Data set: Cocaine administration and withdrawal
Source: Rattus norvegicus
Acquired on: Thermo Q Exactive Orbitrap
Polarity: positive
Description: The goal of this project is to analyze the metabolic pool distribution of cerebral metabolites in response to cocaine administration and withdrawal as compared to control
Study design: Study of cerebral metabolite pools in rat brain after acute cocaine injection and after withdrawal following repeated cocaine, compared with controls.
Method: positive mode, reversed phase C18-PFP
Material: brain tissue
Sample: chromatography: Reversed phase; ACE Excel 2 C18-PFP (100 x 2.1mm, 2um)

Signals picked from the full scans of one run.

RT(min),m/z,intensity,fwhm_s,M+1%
4.69,573.4,2.7e4,1,-
4.70,585.6,6.5e4,2,-
4.70,583.9,4.5e4,2,-
4.70,738.9,3.4e4,3,-
4.70,575.0,2.2e4,3,-
4.71,596.2,5.2e4,2,33
4.71,242.3,3.3e4,3,-
4.71,488.4,2.6e4,2,-
4.71,307.1,2.4e4,2,-
4.71,763.6,2.3e4,2,-
4.71,604.6,8.5e4,3,56
4.71,599.6,4.6e4,4,-
4.71,986.5,4.0e4,5,-
4.71,524.1,3.9e4,3,-
4.71,609.2,3.8e4,2,-
4.71,608.3,3.8e4,2,-
4.71,744.8,2.6e4,1,-
4.71,770.7,2.3e4,3,-
4.72,614.0,4.2e4,1,-
4.72,816.3,4.2e4,3,45
4.72,603.0,3.1e4,3,-
4.72,514.3,2.8e4,3,-
4.72,207.6,2.7e4,2,-
4.72,601.0,2.5e4,3,-
4.72,189.1,2.4e4,5,-
4.73,620.7,8.6e4,2,62
4.73,261.2,5.6e4,2,-
4.73,316.2,3.4e4,2,-
4.73,521.0,3.3e4,4,-
4.73,510.4,3.0e4,2,-
4.73,270.0,2.6e4,3,-
4.73,298.0,2.1e4,2,-
4.73,629.5,7.6e4,2,-
4.73,619.2,5.2e4,2,-
4.73,520.4,5.0e4,1,-
4.73,621.5,4.9e4,4,-
4.73,610.1,3.5e4,3,-
4.73,503.1,3.3e4,1,28
4.73,535.0,2.9e4,1,-
4.73,637.3,2.4e4,3,-
4.73,526.2,2.2e4,1,-
4.74,647.2,4.4e4,3,-
4.74,627.9,4.3e4,2,-
4.74,624.5,4.2e4,2,52
4.74,648.0,3.3e4,3,-
4.74,532.4,3.2e4,2,-
4.74,527.8,3.2e4,3,-
4.74,188.2,3.2e4,7,-
4.74,525.5,3.1e4,4,-
4.74,631.1,2.9e4,2,-
4.74,193.9,2.9e4,4,-
4.74,260.1,2.9e4,2,-
4.74,530.3,2.8e4,2,49
4.74,543.2,2.4e4,2,-
4.74,634.9,2.3e4,3,-
4.74,526.7,2.2e4,4,-
4.75,652.9,3.1e4,4,-
4.75,638.6,3.0e4,3,-
4.75,533.7,2.8e4,2,-
4.75,535.8,2.6e4,3,-
4.75,664.6,2.5e4,4,-
4.75,805.5,2.5e4,2,53
4.75,542.4,2.4e4,2,-
4.75,640.1,2.4e4,2,-
4.75,541.2,2.3e4,2,-
4.75,243.0,2.3e4,2,-
4.75,208.2,2.2e4,4,-
4.76,94.8,8.5e4,2,-
4.76,975.2,5.0e4,4,-
4.76,559.1,3.6e4,2,-
4.76,657.3,3.0e4,3,-
4.76,539.9,2.4e4,2,-
4.76,550.9,2.4e4,4,-
4.76,268.4,2.3e4,4,-
4.76,935.8,7.6e4,4,-
4.76,401.4,7.5e4,2,43
4.76,379.2,4.6e4,2,18
4.76,550.5,4.0e4,3,-
4.76,395.4,3.8e4,2,-
4.76,807.5,3.3e4,4,-
4.76,642.0,3.1e4,2,-
4.76,926.9,2.4e4,3,-
4.76,673.3,2.4e4,4,-
4.76,544.0,2.3e4,3,-
4.76,573.2,2.3e4,2,-
4.77,848.7,7.8e4,2,-
4.77,564.4,5.2e4,2,-
4.77,993.9,4.6e4,1,-
4.77,148.1,2.4e4,4,-
4.78,204.2,3.7e4,14,-
4.78,941.5,3.5e4,5,-
4.78,691.8,2.5e4,2,-
4.79,983.2,7.8e4,3,-
4.79,228.2,5.6e4,3,-
4.79,985.3,5.3e4,3,-
4.79,164.3,4.7e4,7,-
4.79,86.5,3.4e4,3,-
4.79,586.5,2.1e4,2,-
4.80,955.6,5.4e4,5,-
4.81,950.9,4.9e4,2,-
4.82,877.6,3.9e4,3,-
4.82,300.3,3.5e4,3,-
4.83,991.5,8.4e4,2,-
4.83,951.5,8.0e4,5,-
4.83,204.8,4.9e4,4,-
4.83,920.9,4.1e4,3,-
4.83,442.3,2.6e4,5,-
4.83,947.1,1.1e5,4,-
4.83,963.8,1.0e5,4,53
4.83,985.9,9.7e4,3,51
4.83,976.5,9.2e4,2,-
4.83,974.1,8.5e4,8,-
4.83,953.2,7.6e4,2,-
4.83,959.8,7.4e4,3,-
4.83,850.1,6.3e4,5,-
4.83,833.7,6.0e4,2,-
4.83,884.6,5.0e4,3,-
4.83,904.8,3.6e4,7,-
4.83,996.9,3.3e4,7,-
4.84,198.3,9.9e4,3,-
4.84,925.2,9.7e4,3,-
4.84,939.1,9.7e4,5,71
4.84,988.0,9.3e4,3,-
4.84,900.9,8.6e4,2,-
4.84,888.1,8.6e4,2,-
4.84,920.5,8.1e4,4,64
4.85,961.8,9.6e4,2,-
4.85,993.7,8.0e4,3,-
4.85,909.3,7.4e4,3,-
4.85,938.2,6.8e4,3,-
4.85,892.7,5.0e4,5,-
4.85,911.0,4.9e4,3,-
4.85,838.0,4.8e4,7,-
4.86,997.4,9.1e4,2,-
4.86,897.7,8.9e4,4,-
4.86,878.2,8.6e4,6,-
4.86,972.7,8.2e4,4,-
4.86,803.0,6.8e4,6,42
4.86,957.1,6.2e4,3,-
4.86,242.2,2.7e4,3,-
4.86,268.5,2.7e4,3,-
4.86,348.4,2.5e4,3,-
4.87,968.4,9.6e4,4,-
4.87,855.8,8.3e4,2,-
4.87,992.9,7.9e4,4,-
4.87,927.6,7.9e4,2,-
4.87,935.9,6.1e4,2,-
4.87,917.4,4.7e4,3,-
4.87,219.1,4.6e4,2,-
4.87,876.6,3.1e4,4,-
4.87,194.3,2.5e4,2,-
4.88,828.2,7.0e4,1,53
4.88,964.7,6.8e4,3,73
4.88,989.5,5.5e4,3,-
4.88,759.8,4.7e4,4,47
4.88,847.0,4.2e4,4,-
4.88,926.7,3.3e4,6,-
4.88,909.9,3.2e4,3,-
4.88,795.8,3.1e4,1,-
4.88,497.7,2.9e4,3,-
4.88,94.2,2.9e4,4,-
4.88,247.2,2.5e4,3,-
4.88,878.9,1.0e5,3,-
4.88,958.3,7.9e4,1,55
4.88,206.2,5.0e4,3,-
4.88,944.7,4.8e4,9,-
4.88,954.5,4.8e4,3,-
4.88,922.5,4.3e4,2,-
4.88,919.9,4.3e4,4,-
4.88,929.6,4.1e4,5,-
4.88,761.8,3.7e4,5,-
4.89,799.7,5.8e4,3,-
4.89,811.1,4.7e4,2,-
4.89,740.0,4.2e4,5,-
4.89,995.6,3.9e4,3,-
4.89,212.5,3.1e4,5,-
4.89,981.0,2.5e4,4,-
4.90,924.2,6.5e4,5,-
4.90,196.9,6.4e4,9,-
4.90,861.2,5.7e4,5,-
4.90,961.2,3.6e4,4,-
4.90,172.3,3.6e4,3,-
4.90,943.9,3.0e4,6,-
4.90,837.0,2.8e4,3,-
4.91,164.9,9.8e4,6,-
4.91,936.8,9.7e4,2,-
4.91,804.9,2.6e4,5,-
4.91,873.1,6.0e4,3,-
4.91,794.4,2.3e4,3,-
4.91,901.4,2.3e4,2,-
4.92,946.5,3.9e4,4,-
4.92,183.1,3.2e4,22,-
4.92,874.9,3.1e4,4,-
4.92,327.0,2.7e4,2,-
4.93,293.2,5.4e4,3,-
4.93,390.1,5.1e4,2,-
4.93,502.2,4.4e4,1,-
4.93,177.0,4.0e4,2,-
4.93,920.6,3.6e4,1,-
4.93,404.2,3.5e4,3,-
